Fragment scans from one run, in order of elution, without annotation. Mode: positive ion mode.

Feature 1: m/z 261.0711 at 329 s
M/Z	norm. int.
228.0610	53
228.0514	47
218.0734	41
218.0640	86
218.0546	86
218.0452	57
203.0359	60
203.0268	75
203.0178	62
202.0146	38
200.0425	43
200.0335	44
190.0734	48
190.0647	68
190.0559	67
175.0341	48
175.0257	46
172.0389	42
147.0461	48
147.0383	41
131.0488	42
131.0052	45
130.9979	52
129.0787	54
129.0715	100
129.0643	93
129.0571	42
107.0940	41

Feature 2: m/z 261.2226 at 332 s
M/Z	norm. int.
246.0599	31
245.0349	32
233.0756	32
228.0322	57
219.0499	23
203.0449	27
201.0499	23
200.0425	100
185.0202	23
172.0056	24
171.0407	25
168.0225	22
155.0379	25
149.1405	21
144.0502	60
140.0462	27
120.0290	34
105.0728	45
102.1252	21

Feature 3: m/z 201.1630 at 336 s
M/Z	norm. int.
171.1155	30
160.1158	16
157.0927	14
149.0475	18
144.0884	20
143.0762	33
131.0852	42
129.0715	53
119.0846	30
117.0695	14
115.0511	19
107.0809	32
105.0663	100
105.0207	15
97.9709	15
97.9646	16
95.1006	14
95.0511	31
95.0449	39
95.0387	22

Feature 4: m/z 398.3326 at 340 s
M/Z	norm. int.
398.3347	100
303.0737	31
299.0515	42
290.0484	17
289.0649	13
275.0400	13
272.0045	17
239.1750	13
228.0514	14
203.1354	17
170.0703	14
162.9977	14
132.0613	19
109.0615	12
100.9732	12
97.1053	19
97.0991	24
97.0928	14

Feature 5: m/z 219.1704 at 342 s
M/Z	norm. int.
145.0964	16
144.0960	14
143.0914	17
133.0924	30
131.0852	59
130.0764	14
130.0257	13
128.0346	14
120.9003	13
119.0915	24
117.0695	25
109.1013	16
108.0888	16
107.0809	18
107.0415	26
105.0663	100
102.1252	20

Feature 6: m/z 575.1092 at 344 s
M/Z	norm. int.
564.2386	61
564.2235	58
530.2497	37
451.1362	43
451.1227	36
411.7682	58
411.6909	100
411.6651	84
398.1826	38
398.1699	39
368.1161	33
363.1007	32
349.1268	32
327.2194	34
327.2079	38
315.0760	32
277.1400	39
242.1702	34
242.1603	42
222.1249	36
222.1154	50
213.0105	36
213.0012	43
209.1719	32
202.0055	42
201.9965	33
102.1316	32
102.1252	38

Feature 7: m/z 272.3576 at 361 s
M/Z	norm. int.
217.1552	43
213.0568	37
165.0637	51
148.0335	31
145.1041	61
143.0914	85
130.9907	30
126.0019	48
125.0200	43
123.0889	64
105.0663	100
104.9426	24
98.0652	28

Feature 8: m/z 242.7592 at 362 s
M/Z	norm. int.
227.0359	13
225.0403	34
220.0851	18
209.9902	15
207.0281	61
190.9939	100
175.0425	14
149.0785	21
147.1000	19
142.1585	16
138.9810	14
123.1100	14
115.9726	13
114.0858	14
104.1310	17
103.1160	14
102.1252	53
97.9772	24
97.9709	38
97.9646	41
97.9583	24

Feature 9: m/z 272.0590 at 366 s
M/Z	norm. int.
244.0715	58
183.1590	56
183.1504	56
175.0005	71
174.9921	67
161.0977	60
161.0897	73
156.9574	52
153.0830	65
147.1308	48
147.1231	100
147.1154	83
136.0393	60
132.0905	71
132.0832	85
131.0852	62
131.0779	65
118.0680	67
105.0338	71
105.0272	73
102.1252	50
102.1188	54
102.1124	54
102.1059	48
101.0179	54
98.1030	48
98.0967	79
98.0904	54

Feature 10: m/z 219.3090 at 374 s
M/Z	norm. int.
208.9975	13
207.0190	21
190.9852	14
189.0154	16
158.1130	15
150.0883	15
136.0837	20
135.1149	28
135.0780	65
133.0997	21
132.0905	20
129.0643	12
121.0959	15
120.0777	14
119.0846	43
105.0663	100

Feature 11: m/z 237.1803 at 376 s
M/Z	norm. int.
209.0066	14
149.0164	31
148.0335	13
146.0236	19
135.0780	19
121.0959	36
120.0151	23
119.0707	23
115.0239	17
107.0875	14
106.0712	17
105.0728	36
102.1252	100
100.1072	17
100.1008	14

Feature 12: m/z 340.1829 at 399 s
M/Z	norm. int.
273.2314	40
273.2209	52
273.2104	44
229.1557	42
229.1461	53
203.0630	56
203.0540	46
187.0733	51
187.0646	70
187.0560	52
175.0845	40
175.0761	57
175.0677	51
169.1027	57
169.0944	77
169.0862	58
161.1381	56
161.1300	84
161.1219	71
161.1139	43
160.1158	45
149.0940	50
149.0862	42
121.1029	61
121.0959	49
95.0882	64
95.0820	100
95.0759	81

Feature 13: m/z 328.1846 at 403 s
M/Z	norm. int.
290.0052	71
289.9944	64
270.0493	55
267.1868	44
267.1765	73
267.1661	58
228.0226	64
228.0130	53
213.1588	47
190.0910	42
166.0934	65
166.0853	51
165.0964	42
165.0882	60
161.0977	44
146.0850	58
146.0773	64
143.0914	55
139.1158	78
139.1083	67
132.0905	45
126.1088	44
125.1052	53
125.0981	71
111.0871	44
107.0940	64
107.0875	100
107.0809	76

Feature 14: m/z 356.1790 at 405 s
M/Z	norm. int.
280.1615	36
253.1538	67
226.1564	42
225.1737	66
211.1330	36
199.1363	68
173.1319	53
170.0786	100
169.1027	61
155.0696	37
141.0853	38
129.0715	53
125.0271	37
122.0834	38
119.0777	63
109.0284	72
105.0663	82
102.1252	61
95.0882	49
95.0820	61
95.0759	37
95.0511	43

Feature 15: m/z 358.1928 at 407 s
M/Z	norm. int.
328.1852	84
271.1567	85
253.1639	85
251.1368	37
225.1546	100
199.1453	33
183.1074	90
173.1319	58
171.0491	33
170.1035	42
170.0786	60
169.0944	44
168.0637	40
159.1128	59
145.0964	55
143.0762	86
131.0779	55
121.1029	38
109.0218	68
105.0663	41

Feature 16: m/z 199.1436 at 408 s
M/Z	norm. int.
133.0998	54
128.9345	77
124.1127	100
121.1029	86
119.0846	91
101.9712	77

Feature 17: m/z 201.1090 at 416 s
M/Z	norm. int.
160.0515	74
156.1232	60
133.0998	37
130.0836	91
125.1123	46
120.0429	100
116.9527	49

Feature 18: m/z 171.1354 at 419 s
M/Z	norm. int.
125.1549	33
106.0712	96
106.0647	100
106.0581	42
104.0662	46
104.0597	100
104.0532	96
104.0468	38

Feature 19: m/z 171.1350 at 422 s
M/Z	norm. int.
169.0779	62
169.0696	100
169.0614	62
155.9408	28
155.9011	28
155.8853	28

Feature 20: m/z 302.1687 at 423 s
M/Z	norm. int.
283.0818	57
283.0711	57
239.1947	64
239.1848	55
199.1363	64
199.1274	55
174.1362	70
174.1278	47
171.1238	47
171.1155	100
171.1072	92
148.1108	55
142.0677	45
142.0601	55
123.0537	55
122.0834	53
122.0763	72
114.0519	55
112.0397	49
112.0330	45
107.0678	51
102.9935	45
100.0691	49
100.0627	72
100.0563	45
96.0443	45
96.0381	72
96.0319	51

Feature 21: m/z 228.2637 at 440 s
M/Z	norm. int.
181.1276	64
174.0692	39
151.0702	41
149.9171	55
149.0397	38
128.9633	100
109.1014	45
105.0338	64
101.0307	29
101.0243	54
101.0179	48
97.0678	41
97.0616	29

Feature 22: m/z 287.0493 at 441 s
M/Z	norm. int.
269.0379	29
259.0486	58
245.0349	38
244.0318	100
239.0081	29
232.1264	37
216.0336	46
213.0198	34
211.1422	31
189.0504	29
187.1341	33
185.0980	37
153.9959	33
146.0927	27
115.0171	28
113.0638	29
106.0843	97

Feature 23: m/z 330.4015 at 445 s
M/Z	norm. int.
225.0879	33
225.0784	36
210.1559	27
184.1315	34
184.1229	32
173.1403	28
173.1319	39
173.1236	27
147.1231	36
147.1154	50
147.1077	30
133.0998	39
133.0924	38
119.0985	26
119.0915	64
119.0846	100
119.0777	81
119.0707	32
113.0233	28
109.1014	28
109.0947	29
109.0284	33
109.0218	30
108.0822	24
102.1316	32
95.0882	30
95.0820	61
95.0759	56

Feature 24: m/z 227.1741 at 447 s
M/Z	norm. int.
218.0359	42
184.1229	26
171.1072	22
170.1035	61
166.9294	20
156.0836	100
155.0696	22
142.0752	33
140.0312	19
136.0615	39
135.1002	26
133.0998	25
129.0860	26
129.0643	28
128.0562	19
121.0890	19
121.0680	26
113.0571	22
107.0875	29
99.9611	22
95.0882	22
95.0820	22

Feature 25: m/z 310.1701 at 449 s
M/Z	norm. int.
209.1352	52
205.1499	36
204.0054	37
201.1219	54
172.1306	45
170.0786	61
169.1027	36
159.1128	48
137.0932	34
136.9296	52
128.0490	36
124.1127	84
107.0743	42
95.0573	60
95.0511	100
95.0449	82
95.0387	33

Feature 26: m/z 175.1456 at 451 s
M/Z	norm. int.
118.0611	78
117.0489	63
106.0778	73
105.0728	100
104.0338	83
95.0882	24
95.0820	61
95.0759	59

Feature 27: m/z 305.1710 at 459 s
M/Z	norm. int.
213.1496	48
189.1203	41
189.0679	30
169.1027	59
161.1300	49
159.1128	77
157.1006	98
145.0964	55
143.0762	46
135.0780	54
133.0631	33
131.0779	57
121.0890	33
119.0846	73
107.0809	78
105.0663	100
95.0821	32

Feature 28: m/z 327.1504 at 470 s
M/Z	norm. int.
293.2372	49
262.1757	39
262.1654	35
216.2017	40
216.1924	69
216.1830	52
207.0281	40
205.0499	36
172.1056	35
157.0847	37
135.0780	39
135.0706	47
123.0537	37
123.0466	35
119.0777	35
119.0707	47
117.0764	68
117.0695	100
117.0626	76
108.0690	39
107.0941	45
107.0875	60
107.0809	36
106.0778	64
106.0712	95
106.0647	61
97.0490	37
97.0428	35

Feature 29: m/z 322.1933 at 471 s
M/Z	norm. int.
269.1421	31
261.1894	34
241.1533	29
213.1588	100
189.1290	19
187.1081	35
173.1320	38
163.0707	21
159.1128	74
157.1006	25
155.0775	28
147.1077	44
133.0924	21
125.0981	19
119.0846	27
105.0663	37
103.1353	20
102.1252	29

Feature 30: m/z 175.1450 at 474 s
M/Z	norm. int.
161.1300	56
161.1219	100
161.1139	84
161.1058	31
131.0925	44
131.0852	75
131.0779	62

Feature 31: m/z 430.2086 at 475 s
M/Z	norm. int.
430.2061	100
411.7682	43
411.6909	70
411.6652	40
294.2168	26
266.1290	28
254.1754	26
254.1653	34
253.1639	26
253.1538	27
176.1534	34
176.1450	40
176.1366	26
175.1518	26
175.1434	28
175.1350	28
149.1405	26
121.0680	29
121.0610	32
120.0151	32
119.0985	38
119.0915	40
119.0846	30
109.1080	26
109.1014	40
109.0947	28
95.0821	34
95.0759	28

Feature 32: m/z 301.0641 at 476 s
M/Z	norm. int.
257.0286	100
215.1571	50
203.0631	65
197.0536	67
195.1149	67
191.0291	67
187.0386	75
185.0635	75
174.8409	77
145.0965	43
143.9207	80
131.1216	65
131.0852	48
119.0915	62
102.0097	67

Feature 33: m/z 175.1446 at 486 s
M/Z	norm. int.
159.0968	97
145.0582	71
105.0793	100
104.0662	74

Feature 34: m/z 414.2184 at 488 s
M/Z	norm. int.
414.2206	100
411.7682	34
411.7425	12
411.6909	61
411.6652	35
323.1195	13
270.9895	13
265.0836	15
241.0448	13
169.1027	15
169.0944	17
160.1158	13
158.9687	12
158.9607	13
156.9893	22
156.9813	24
156.9733	14
142.0904	12
123.0537	15
109.1014	15
109.0947	14
105.0663	13
102.1252	21
102.1188	23
102.1124	15

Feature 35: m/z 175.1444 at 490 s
M/Z	norm. int.
155.9011	38
115.0852	53
115.0784	100
115.0716	97
115.0648	34

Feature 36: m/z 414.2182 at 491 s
M/Z	norm. int.
411.7682	65
411.6909	50
411.6652	100
356.1155	26
247.1271	27
241.0350	52
241.0251	54
217.1178	27
193.1151	31
190.0997	33
161.1623	33
161.1542	24
159.1128	25
159.1048	29
158.9927	29
158.9847	61
158.9767	57
158.9687	25
156.9972	43
156.9893	58
156.9813	35
119.0915	44
119.0846	55
119.0777	31
107.0941	24
107.0875	28
102.1252	31
102.1188	26

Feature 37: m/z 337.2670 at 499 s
M/Z	norm. int.
281.9716	57
276.1577	76
272.1198	70
267.0104	84
266.0461	78
259.1917	73
238.0958	73
226.0323	78
200.1953	100
163.1031	68
160.9688	43
131.8571	43
128.0921	65
123.0325	73
95.0882	59
95.0821	68

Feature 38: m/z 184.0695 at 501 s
M/Z	norm. int.
155.8853	12
128.9633	17
125.1123	12
120.9632	27
117.0695	40
110.0187	19
102.1252	100

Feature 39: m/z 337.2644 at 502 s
M/Z	norm. int.
258.0988	89
181.0849	76
178.9801	70
167.9978	62
158.9767	84
147.1154	89
138.1362	43
121.0959	65
113.0098	41
109.1014	68
108.0888	100
98.9667	73
98.9604	70
95.0882	92
95.0821	92

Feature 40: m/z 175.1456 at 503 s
M/Z	norm. int.
155.9011	44
130.0764	48
130.0692	100
130.0619	93
130.0547	33
125.1550	30

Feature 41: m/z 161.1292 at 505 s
M/Z	norm. int.
116.0615	93
112.9896	83
106.0647	97
105.0273	100

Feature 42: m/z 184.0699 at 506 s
M/Z	norm. int.
155.9011	7
145.0506	7
145.0429	13
145.0352	13
102.1381	19
102.1316	57
102.1252	100
102.1188	83
102.1124	26
100.9669	8
100.9605	13
100.9541	10
98.9667	10
98.9604	19
98.9540	17
98.9477	6

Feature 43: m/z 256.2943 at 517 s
M/Z	norm. int.
256.2960	100
207.1012	19
207.0921	25
190.1260	33
190.1173	20
157.0927	18
144.0884	26
144.0808	32
133.0998	34
133.0925	37
132.0468	30
132.0395	28
121.1239	23
121.1169	33
121.1099	22
117.9369	20
102.1316	19
102.1252	28
102.1188	19
100.9413	28
100.9350	29
98.9667	24
95.0944	36
95.0882	65
95.0821	51

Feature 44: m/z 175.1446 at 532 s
M/Z	norm. int.
155.8853	44
145.0659	70
145.0582	100
145.0506	59
125.1550	44
117.0420	67
117.0351	96
117.0283	59

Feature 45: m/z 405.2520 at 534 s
M/Z	norm. int.
270.1642	60
231.1791	48
227.1029	55
227.0934	49
155.0775	64
147.1154	55
145.1118	52
145.1041	100
145.0965	98
145.0888	49
135.1149	70
135.1076	48
133.1144	58
133.1071	82
133.0998	80
120.0638	69
120.0569	89
120.0499	58
119.0777	55
105.0663	84
105.0598	76
102.0611	52
102.0546	76
102.0482	68
95.0944	55
95.0882	72
95.0821	70
95.0759	50

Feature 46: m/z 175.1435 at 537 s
M/Z	norm. int.
125.1123	100
125.0981	100

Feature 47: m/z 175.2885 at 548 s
M/Z	norm. int.
145.0812	25
131.0779	98
129.0643	24
119.0915	36
117.0695	28
116.0615	21
109.0682	29
107.0875	24
106.0712	35
105.0924	37
105.0663	82
104.0532	31
103.0515	26
99.0109	25
95.0944	45
95.0883	92
95.0821	100
95.0759	51
95.0511	25

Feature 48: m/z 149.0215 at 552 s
M/Z	norm. int.
125.1550	100

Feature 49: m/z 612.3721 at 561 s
M/Z	norm. int.
536.1746	21
418.1204	18
411.7683	31
411.7425	22
411.6909	44
411.6652	66
399.2480	18
388.3214	27
314.1861	19
286.1569	65
268.1324	18
232.1458	27
214.1429	100
196.1275	71
186.1451	33
169.0944	19
168.1295	29
168.0884	34
156.0915	18
138.0915	35

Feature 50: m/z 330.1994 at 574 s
M/Z	norm. int.
230.9378	29
229.1461	41
221.1322	42
176.0944	30
173.1320	53
168.0884	50
157.0927	33
139.1008	29
133.0485	35
124.0773	48
121.0680	100
121.0401	29
117.9576	35
108.0888	44
107.0875	44
105.0533	32

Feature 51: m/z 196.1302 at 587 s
M/Z	norm. int.
166.0853	97
136.0393	59
111.0872	100
107.0612	76
98.0464	26

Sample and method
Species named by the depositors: Fungi
Mass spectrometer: micrOTOF
Preparation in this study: Crude extracts of fungal pure cultures analysed by UPLC-HR-ESI-MS/MS on a micrOTOF instrument.
Material: crude extract of pure culture
Setting: root endosphere of plants, Europe
Method: UPLC-HR-ESI-MS/MS micrOTOF
Title: Metabolomics-based chemotaxonomy of root endophytic fungi - UPLC-HR-ESI-MS/MS dataset
